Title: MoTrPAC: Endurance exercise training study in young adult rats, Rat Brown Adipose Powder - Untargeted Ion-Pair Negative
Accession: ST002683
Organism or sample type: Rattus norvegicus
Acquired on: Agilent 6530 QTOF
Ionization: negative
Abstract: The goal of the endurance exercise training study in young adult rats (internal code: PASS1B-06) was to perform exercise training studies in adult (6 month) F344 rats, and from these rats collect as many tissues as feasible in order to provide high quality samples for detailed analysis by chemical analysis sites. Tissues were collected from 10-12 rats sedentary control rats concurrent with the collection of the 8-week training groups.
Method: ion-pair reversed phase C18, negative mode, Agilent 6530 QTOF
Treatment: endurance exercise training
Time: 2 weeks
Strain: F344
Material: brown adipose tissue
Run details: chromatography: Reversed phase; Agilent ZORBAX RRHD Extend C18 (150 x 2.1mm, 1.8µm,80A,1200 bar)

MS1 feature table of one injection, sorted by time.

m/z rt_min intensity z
651.035 1.04 5.9e3 -
1180.961 1.04 4.5e3 -
952.938 1.06 8.6e3 -
1089.954 1.06 3.4e3 -
683.986 1.08 5.8e3 -
158.996 1.08 5.8e3 -
1075.910 1.08 5.4e3 -
1016.935 1.08 4.3e3 -
1000.962 1.08 4.1e3 -
811.029 1.09 9.0e3 -
991.016 1.09 8.7e3 -
1155.021 1.09 8.3e3 -
885.023 1.09 6.0e3 -
721.014 1.09 5.2e3 -
241.002 1.09 4.3e3 -
1196.931 1.09 4.2e3 -
1186.973 1.09 4.1e3 -
729.025 1.09 4.0e3 -
766.980 1.09 4.0e3 -
983.004 1.09 3.8e3 -
1147.928 1.09 3.7e3 -
1080.975 1.09 3.0e3 -
1171.950 1.11 4.5e3 -
1146.975 1.11 3.1e3 -
525.053 1.13 7.4e3 -
1172.998 1.13 7.2e3 -
961.062 1.13 6.8e3 -
803.014 1.13 6.2e3 -
623.030 1.13 6.0e3 -
705.039 1.13 5.8e3 -
960.066 1.13 5.8e3 -
787.044 1.13 5.7e3 -
601.091 1.13 4.9e3 -
617.065 1.13 4.8e3 -
1107.093 1.13 4.3e3 -
154.064 1.16 1.0e4 -
299.006 1.18 8.4e3 -
116.929 1.19 5.7e3 -
268.103 1.21 3.6e3 -
361.138 1.23 9.5e3 -
573.224 1.23 8.2e3 -
325.126 1.23 7.6e3 1
375.154 1.23 6.8e3 -
345.144 1.23 5.7e3 -
127.051 1.23 2.8e3 -
150.079 1.23 2.7e3 -
471.151 1.24 7.2e3 -
750.197 1.24 7.2e3 -
286.979 1.24 3.2e3 -
653.120 1.24 3.1e3 -
721.180 1.26 8.7e3 -
787.170 1.26 7.3e3 -
846.195 1.26 7.0e3 -
753.076 1.26 6.4e3 -
875.211 1.26 4.8e3 -
111.947 1.26 3.1e3 -
1002.112 1.28 1.0e4 -
866.160 1.28 7.8e3 -
616.130 1.28 6.6e3 -
741.146 1.28 6.4e3 -
503.047 1.28 3.7e3 -
1010.179 1.28 3.2e3 -
873.227 1.28 2.9e3 -
521.034 1.28 2.8e3 -
998.243 1.28 2.7e3 -
81.955 1.28 2.3e3 -
537.006 1.28 2.1e3 -
432.131 1.28 2.1e3 -
845.177 1.29 7.4e3 -
339.064 1.29 6.5e3 -
304.071 1.29 4.0e3 -
394.104 1.29 3.0e3 -
666.211 1.29 2.3e3 -
464.079 1.29 2.3e3 -
118.052 1.31 8.2e3 -
271.005 1.31 6.2e3 -
595.146 1.31 5.5e3 -
466.124 1.31 5.5e3 -
286.061 1.31 4.0e3 -
174.090 1.31 3.3e3 -
278.982 1.31 2.5e3 -
131.083 1.31 2.4e3 -
527.089 1.31 2.4e3 -
298.115 1.31 2.3e3 -
905.385 1.33 9.2e3 1
904.368 1.33 9.1e3 -
255.078 1.33 8.3e3 -
649.297 1.33 8.0e3 -
708.222 1.33 4.9e3 -
166.030 1.33 3.8e3 -
454.137 1.33 3.3e3 -
533.143 1.33 3.0e3 -
839.292 1.33 3.0e3 -
1045.010 1.34 1.0e4 -
464.247 1.34 8.1e3 -
430.148 1.34 3.6e3 -
283.114 1.36 7.5e3 -
277.060 1.36 5.3e3 -
89.025 1.36 3.6e3 -
472.178 1.36 3.0e3 -
410.145 1.36 2.5e3 -
271.106 1.38 3.7e3 -
114.057 1.38 3.6e3 -
288.052 1.38 2.6e3 -
212.065 1.38 2.5e3 -
59.015 1.39 8.6e3 -
313.128 1.39 4.8e3 -
168.044 1.41 4.3e3 -
129.020 1.41 3.2e3 -
103.041 1.41 2.4e3 -
333.120 1.41 2.4e3 -
307.075 1.41 2.4e3 -
121.089 1.43 9.2e3 -
323.078 1.43 6.9e3 -
299.138 1.43 4.8e3 -
281.032 1.43 4.6e3 -
243.063 1.43 4.4e3 -
349.092 1.43 4.1e3 1
982.992 1.43 3.9e3 1
359.157 1.43 3.9e3 -
464.097 1.43 3.6e3 -
239.115 1.43 3.5e3 -
444.029 1.43 3.1e3 -
142.999 1.43 3.0e3 -
361.079 1.43 3.0e3 -
314.028 1.43 3.0e3 -
406.149 1.43 2.9e3 -
431.094 1.43 2.8e3 -
417.133 1.43 2.8e3 -
111.009 1.43 2.7e3 -
336.135 1.43 2.5e3 -
388.175 1.43 2.1e3 -
488.151 1.43 2.1e3 -
173.009 1.44 7.5e3 -
355.059 1.44 4.7e3 -
611.143 1.44 4.3e3 1
412.116 1.44 3.5e3 -
284.090 1.44 2.5e3 -
458.041 1.44 2.5e3 -
354.108 1.44 2.2e3 -
495.125 1.44 2.1e3 -
198.075 1.46 8.9e3 1
226.083 1.46 5.2e3 -
99.009 1.46 4.9e3 -
331.118 1.46 4.7e3 -
413.123 1.46 4.5e3 -
61.989 1.46 4.1e3 -
418.137 1.46 4.1e3 -
296.135 1.46 4.0e3 -
260.149 1.46 3.7e3 -
112.988 1.46 3.6e3 -
343.162 1.46 3.5e3 -
383.058 1.46 2.1e3 -
274.061 1.48 9.8e3 -
292.033 1.48 4.9e3 -
214.181 1.48 3.7e3 -
456.040 1.48 3.2e3 -
232.012 1.48 2.9e3 -
203.092 1.48 2.2e3 -
494.121 1.48 2.2e3 -
337.135 1.48 2.1e3 -
356.063 1.49 8.1e3 -
438.067 1.49 3.8e3 -
377.043 1.51 3.5e3 -
437.062 1.51 2.9e3 -
459.044 1.53 3.1e3 1
459.048 1.54 2.4e3 1
304.016 1.58 2.8e3 -
627.095 1.59 2.4e3 -
605.116 1.59 2.2e3 -
298.002 1.61 3.8e3 -
481.984 1.61 2.9e3 -
303.013 1.63 1.0e4 -
444.033 1.63 5.0e3 -
337.955 1.63 4.4e3 -
222.015 1.63 3.9e3 -
318.983 1.63 2.7e3 -
622.999 1.63 2.5e3 -
239.937 1.63 2.5e3 -
477.973 1.63 2.5e3 -
383.096 1.63 2.5e3 -
542.001 1.63 2.2e3 -
255.953 1.64 3.4e3 -
378.999 1.64 3.3e3 -
422.966 1.64 3.2e3 -
466.014 1.64 2.9e3 -
460.000 1.64 2.7e3 -
607.032 1.64 2.3e3 -
319.983 1.66 8.4e3 -
400.980 1.66 5.1e3 -
385.015 1.66 2.9e3 -
395.971 1.66 2.5e3 -
461.001 1.66 2.1e3 -
419.958 1.68 2.7e3 -
401.986 1.69 5.4e3 -
495.945 1.69 2.5e3 -
245.032 1.69 2.1e3 -
483.988 1.71 3.0e3 -
243.065 1.71 2.8e3 -
193.023 1.73 2.4e3 -
